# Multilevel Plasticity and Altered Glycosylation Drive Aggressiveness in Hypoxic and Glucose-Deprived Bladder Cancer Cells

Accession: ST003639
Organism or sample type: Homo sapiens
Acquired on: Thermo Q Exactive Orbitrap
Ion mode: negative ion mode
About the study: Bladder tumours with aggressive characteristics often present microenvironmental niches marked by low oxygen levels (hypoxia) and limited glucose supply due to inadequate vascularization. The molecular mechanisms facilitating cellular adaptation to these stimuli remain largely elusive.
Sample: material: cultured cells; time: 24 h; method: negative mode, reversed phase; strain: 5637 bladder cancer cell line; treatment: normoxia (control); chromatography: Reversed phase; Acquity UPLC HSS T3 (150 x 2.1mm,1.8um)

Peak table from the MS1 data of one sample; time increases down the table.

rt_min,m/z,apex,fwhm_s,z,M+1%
15.19,169.0866,4.7e4,75,-,-
15.21,116.9331,1.5e5,4,-,-
15.21,194.8559,5.5e4,23,-,-
15.25,112.0143,9.7e4,21,-,-
15.25,145.0499,5.9e4,31,-,-
15.28,253.2179,1.1e5,184,-,-
15.28,173.8286,9.7e4,21,-,-
15.28,136.8978,8.3e4,20,-,-
15.28,209.9690,7.8e4,19,-,-
15.28,223.8646,6.2e4,151,-,-
15.28,307.1559,5.4e4,98,-,-
15.28,107.9194,5.3e4,154,-,-
15.30,171.8312,3.5e5,23,-,-
15.30,167.9313,2.7e5,20,-,-
15.30,211.0487,2.6e5,228,-,-
15.30,223.9849,2.1e5,21,-,-
15.30,129.9905,2.0e5,23,-,-
15.30,194.9057,1.8e5,19,-,-
15.30,160.9350,1.4e5,29,-,-
15.30,165.0189,1.2e5,33,-,-
15.30,340.2130,9.1e4,16,-,-
15.30,279.2337,7.6e4,166,-,-
15.30,168.9808,6.9e4,36,-,-
15.30,265.0121,6.9e4,15,-,-
15.30,136.9906,5.9e4,19,-,-
15.30,370.9946,4.9e4,68,-,-
15.30,700.5307,4.8e4,19,-,-
15.32,119.9461,6.3e5,20,-,-
15.32,136.0257,5.0e5,275,-,-
15.32,747.5212,5.0e5,71,1,47
15.32,861.5532,4.6e5,85,1,59
15.32,569.4555,3.7e5,8,1,35
15.32,162.9394,2.6e5,19,-,-
15.32,121.9432,2.2e5,19,-,-
15.32,156.0045,2.2e5,333,-,-
15.32,742.5424,2.1e5,120,1,43
15.32,835.5378,1.9e5,116,-,-
15.32,855.5064,1.7e5,43,1,40
15.32,716.5264,1.5e5,114,-,-
15.32,542.4362,1.3e5,7,-,-
15.32,773.5390,1.3e5,71,1,67
15.32,185.0327,9.7e4,23,-,-
15.32,351.2528,8.6e4,17,-,-
15.32,775.5522,8.3e4,71,-,-
15.32,522.3240,7.9e4,16,-,-
15.32,148.0254,6.5e4,83,-,-
15.32,351.1858,5.5e4,16,-,-
15.32,153.0048,5.3e4,15,-,-
15.32,913.5833,5.3e4,24,-,-
15.32,215.9831,5.0e4,13,-,-
15.32,219.0513,4.9e4,83,-,-
15.32,342.7651,4.6e4,5,-,-
15.32,117.9242,4.5e4,60,-,-
15.32,152.0018,4.5e4,13,-,-
15.34,255.2335,5.5e5,199,1,18
15.34,113.9254,2.2e5,128,-,-
15.34,883.5374,1.5e5,36,1,40
15.34,881.5223,1.3e5,19,1,57
15.34,368.2429,1.2e5,16,-,-
15.34,155.0013,1.2e5,20,-,-
15.34,146.9701,1.1e5,15,-,-
15.34,323.2215,8.8e4,19,-,-
15.34,169.9283,8.6e4,19,-,-
15.34,152.9858,6.5e4,20,-,-
15.34,112.9884,6.2e4,68,-,-
15.34,168.0021,6.2e4,16,-,-
15.34,313.0794,6.1e4,96,-,-
15.34,118.0184,5.9e4,8,-,-
15.34,134.8987,5.9e4,24,-,-
15.34,459.3287,5.0e4,17,-,-
15.34,817.5064,4.7e4,21,-,-
15.36,888.5688,1.5e5,149,1,41
15.36,174.0016,9.8e4,24,-,-
15.36,745.5077,5.3e4,23,-,-
15.36,212.0057,4.6e4,9,-,-
15.36,766.5450,4.5e4,17,-,-
15.39,264.9689,2.2e5,154,-,-
15.39,127.0253,1.7e5,43,-,-
15.39,347.9907,5.0e4,16,-,-
15.39,110.9748,4.8e4,13,-,-
15.39,103.9723,4.7e4,20,-,-
15.41,155.0206,1.5e5,69,-,-
15.41,477.3269,8.3e4,12,-,-
15.41,146.0041,5.5e4,9,-,-
15.41,101.9327,5.2e4,19,-,-
15.41,346.8729,5.0e4,8,-,-
15.41,131.0705,4.5e4,40,-,-
15.43,167.8363,6.2e5,23,-,-
15.43,127.9264,9.5e4,80,-,-
15.43,196.8531,6.9e4,23,-,-
15.43,182.9852,6.1e4,9,-,-
15.43,134.8897,5.2e4,20,-,-
15.43,188.0212,5.0e4,32,-,-
15.43,262.0101,4.5e4,8,-,-
15.45,145.9948,1.3e5,13,-,-
15.45,372.9894,6.6e4,138,-,-
15.50,84.9896,3.4e5,7,-,-
15.50,101.9799,2.7e5,21,-,-
15.52,113.9799,6.5e5,4,-,-
15.52,199.8496,6.4e5,5,-,-
